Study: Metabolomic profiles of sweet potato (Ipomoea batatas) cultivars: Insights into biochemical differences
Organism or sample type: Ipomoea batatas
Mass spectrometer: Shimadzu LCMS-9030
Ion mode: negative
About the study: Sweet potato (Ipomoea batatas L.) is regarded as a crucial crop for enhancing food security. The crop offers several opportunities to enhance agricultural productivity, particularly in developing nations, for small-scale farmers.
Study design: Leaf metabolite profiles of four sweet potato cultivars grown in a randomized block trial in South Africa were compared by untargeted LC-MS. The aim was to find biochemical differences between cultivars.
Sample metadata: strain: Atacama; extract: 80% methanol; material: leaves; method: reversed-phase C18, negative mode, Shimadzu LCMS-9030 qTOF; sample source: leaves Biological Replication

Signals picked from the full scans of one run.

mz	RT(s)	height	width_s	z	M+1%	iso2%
353.3678	176	1.0e3	2	-	-	-
707.8055	177	1.2e3	3	-	-	-
473.0390	178	2.3e3	9	-	-	-
707.7693	178	1.6e3	2	-	-	-
709.0339	178	2.0e3	2	-	-	-
749.1555	178	1.7e3	18	-	-	-
353.8980	178	1.3e3	3	-	-	-
584.0483	178	1.1e3	11	-	-	-
515.1413	178	4.0e3	27	-	-	-
178.9938	179	3.1e3	6	-	-	-
708.9339	179	2.0e3	3	-	-	-
708.1051	179	1.6e3	2	-	-	-
707.9906	179	1.1e3	2	-	-	-
756.1198	179	1.0e3	7	-	-	-
353.0254	179	4.5e3	1	-	-	-
353.4840	179	3.9e3	5	-	-	-
353.2772	179	1.8e3	2	-	-	-
707.9635	180	2.3e3	2	-	-	-
710.0846	180	1.3e3	2	-	-	-
710.1309	180	1.6e3	3	-	-	-
707.6841	180	1.6e3	2	-	-	-
557.0928	180	1.5e3	10	-	-	-
933.1717	180	1.3e3	8	-	-	-
709.8140	181	1.0e3	4	-	-	-
709.0864	181	2.4e3	4	-	-	-
708.3942	181	1.1e3	2	-	-	-
709.5542	181	9.9e2	2	-	-	-
534.1341	181	1.3e3	12	-	-	-
747.1421	182	1.0e3	24	-	-	-
356.0797	182	1.0e3	6	-	-	-
710.1269	182	1.1e3	3	-	-	-
192.0261	182	1.1e3	2	-	-	-
709.9156	183	1.1e3	1	-	-	-
771.0899	183	1.0e3	11	-	-	-
353.9217	183	2.1e3	2	-	-	-
354.5404	183	1.7e3	20	-	-	-
354.6336	183	1.4e3	24	-	-	-
744.6311	183	2.4e3	23	-	-	-
914.1980	183	1.1e3	21	-	-	-
354.4836	183	2.0e3	23	-	-	-
760.5989	183	1.7e3	18	-	-	-
354.6597	183	1.6e3	23	-	-	-
355.5645	183	1.1e3	23	-	-	-
755.6217	184	1.1e3	12	-	-	-
709.5568	184	1.9e3	2	-	-	-
707.0533	184	9.8e2	2	-	-	-
710.1186	184	1.5e3	2	-	-	-
351.5439	184	1.0e3	2	-	-	-
135.0104	185	3.5e3	3	-	-	-
354.0325	185	1.9e3	12	-	-	-
707.0185	185	9.8e2	2	2	112	-
762.1034	185	3.2e3	23	-	-	-
710.1421	185	1.6e3	1	-	-	-
707.5780	185	1.6e3	8	-	-	-
933.6709	185	1.2e3	8	-	-	-
710.3297	186	1.0e3	2	-	-	-
922.6828	186	1.9e3	19	-	-	-
857.2371	186	1.9e3	15	-	-	-
353.2768	186	1.6e3	12	-	-	-
354.2550	186	1.6e3	23	-	-	-
763.1045	186	2.0e3	24	-	-	-
135.0150	186	2.1e3	3	-	-	-
354.8668	187	1.4e3	23	-	-	-
192.0145	187	1.0e3	4	-	-	-
353.4837	187	4.4e3	3	-	-	-
932.6707	187	1.3e3	21	-	-	-
708.4601	187	1.3e3	2	-	-	-
709.3356	187	1.1e3	3	-	-	-
353.4596	187	3.6e3	22	-	-	-
354.3659	187	2.4e3	24	-	-	-
921.6795	187	2.3e3	18	-	-	-
173.0066	187	1.0e3	3	-	-	-
354.7468	187	1.7e3	21	-	-	-
355.4150	187	1.0e3	3	3	64	-
707.0696	188	1.1e3	3	-	-	-
355.2776	188	1.1e3	22	-	-	-
707.4544	188	1.0e3	7	-	-	-
353.7875	188	3.4e3	22	-	-	-
354.3019	188	2.3e3	24	-	-	-
351.5943	188	1.0e3	2	-	-	-
353.3906	188	3.6e3	22	-	-	-
710.0332	188	2.7e3	1	-	-	-
715.1702	188	1.7e3	23	-	-	-
709.3052	188	1.1e3	1	-	-	-
354.4327	188	2.4e3	22	-	-	-
355.3065	188	1.3e3	23	-	-	-
178.9918	189	2.6e3	5	-	-	-
745.6333	189	1.4e3	14	-	-	-
759.0997	189	1.3e3	22	-	-	-
938.1491	189	1.0e3	14	-	-	-
709.8101	189	1.2e3	2	-	-	-
356.0798	189	1.1e3	12	-	-	-
708.7683	189	2.9e3	11	-	-	-
746.1402	189	2.4e3	24	-	-	-
389.0648	189	1.5e3	27	-	-	-
353.5771	190	4.0e3	21	-	-	-
708.9025	190	3.4e3	13	-	-	-
922.1815	190	2.6e3	20	1	52	-
354.7198	190	1.9e3	23	-	-	-
355.5366	190	9.8e2	22	-	-	-
353.7645	190	3.5e3	17	-	-	-
353.8553	190	2.9e3	21	-	-	-
354.3447	190	2.6e3	21	-	-	-
933.1716	190	1.3e3	17	-	-	-
711.1005	190	1.1e3	4	-	-	-
948.6382	190	1.0e3	6	-	-	-
708.0805	190	3.2e3	10	-	-	-
354.5140	190	2.0e3	23	-	-	-
710.6848	190	1.5e3	7	-	-	-
835.0652	190	1.3e3	10	-	-	-
355.5933	190	1.1e3	21	-	-	-
710.2456	190	1.1e3	8	-	-	-
906.7147	190	1.0e3	9	-	-	-
709.0531	190	4.2e3	8	2	49	-
707.8751	190	3.5e3	11	-	-	-
353.6799	190	3.3e3	20	-	-	-
353.7214	190	3.0e3	20	-	-	-
353.6612	190	2.4e3	21	-	-	-
708.6778	190	2.3e3	11	-	-	-
453.0577	190	1.9e3	19	-	-	-
709.8377	190	1.3e3	6	2	48	-
710.1179	190	1.3e3	1	-	-	-
710.1399	190	1.2e3	2	-	-	-
710.7709	190	1.2e3	5	2	100	-
452.0608	191	4.2e3	20	-	-	-
353.5945	191	3.5e3	19	-	-	-
353.9215	191	2.7e3	2	-	-	-
708.3940	191	2.4e3	9	-	-	-
758.0998	191	1.5e3	19	-	-	-
707.8425	191	3.8e3	9	-	-	-
353.6216	191	3.8e3	19	-	-	-
708.2369	191	2.3e3	3	-	-	-
354.4576	191	2.1e3	24	-	-	-
733.6407	191	1.7e3	19	-	-	-
354.8127	191	1.6e3	22	1	32	-
937.6475	191	1.2e3	18	1	69	-
351.4868	191	1.2e3	1	-	-	-
711.2418	191	1.1e3	2	-	-	-
707.6505	191	3.9e3	5	-	-	-
707.9619	191	3.5e3	8	-	-	-
708.9923	191	3.4e3	11	1	42	-
707.6126	191	3.2e3	10	2	96	-
708.2674	191	3.0e3	8	1	54	-
354.4106	191	2.4e3	20	-	-	-
354.2319	191	2.1e3	25	-	-	-
355.6533	191	1.2e3	15	-	-	-
710.6434	191	1.1e3	10	-	-	-
325.0933	191	1.1e3	13	-	-	-
707.7114	191	3.7e3	8	-	-	-
707.5268	191	3.4e3	10	-	-	-
709.5881	191	2.4e3	7	2	109	-
352.0774	191	2.0e3	21	-	-	-
710.8107	191	1.4e3	8	3	78	-
515.1363	191	1.2e3	7	-	-	-
833.0633	191	1.0e3	11	-	-	-
707.8074	192	4.4e3	12	3	116	-
353.9671	192	3.1e3	20	-	-	-
353.9429	192	3.0e3	22	3	73	-
708.8344	192	2.8e3	8	-	-	-
353.4146	192	2.8e3	2	-	-	-
354.1437	192	1.9e3	20	-	-	-
354.6896	192	1.7e3	22	-	-	-
709.6245	192	1.7e3	7	-	-	-
708.5202	192	1.6e3	10	-	-	-
354.7886	192	1.3e3	23	-	-	-
709.8715	192	1.1e3	7	-	-	-
707.9912	192	3.8e3	9	-	-	-
354.3894	192	2.1e3	24	-	-	-
354.2084	192	2.0e3	25	-	-	-
354.8400	192	1.4e3	24	-	-	-
193.0598	192	1.3e3	18	-	-	-
708.7369	192	1.3e3	4	-	-	-
703.9264	192	1.2e3	2	-	-	-
354.5647	192	1.2e3	15	-	-	-
709.3074	192	1.1e3	2	-	-	-
914.6988	192	1.1e3	21	-	-	-
708.0517	192	3.4e3	7	-	-	-
708.5828	192	2.4e3	11	2	136	-
709.4073	192	1.6e3	12	2	88	-
706.9588	192	1.5e3	3	-	-	-
707.9357	192	3.8e3	8	1	57	-
709.5325	192	2.4e3	3	-	-	-
708.4283	192	2.2e3	8	2	97	-
707.9023	193	3.9e3	10	-	-	-
658.1571	193	3.3e3	16	1	41	-
709.1211	193	3.0e3	11	-	-	-
353.7012	193	2.0e3	24	-	-	-
708.8655	193	2.9e3	13	-	-	-
708.5516	193	2.3e3	8	-	-	-
708.4601	193	2.1e3	8	-	-	-
708.4903	193	1.8e3	9	-	-	-
710.7330	193	1.2e3	10	-	-	-
706.1730	193	3.2e3	19	-	-	-
732.1733	193	2.4e3	24	-	-	-
353.4309	193	2.3e3	23	-	-	-
556.5924	193	1.6e3	23	-	-	-
354.3257	193	2.1e3	21	-	-	-
353.8982	193	1.9e3	3	-	-	-
709.4514	193	1.7e3	10	2	107	-
710.5970	193	1.3e3	7	-	-	-
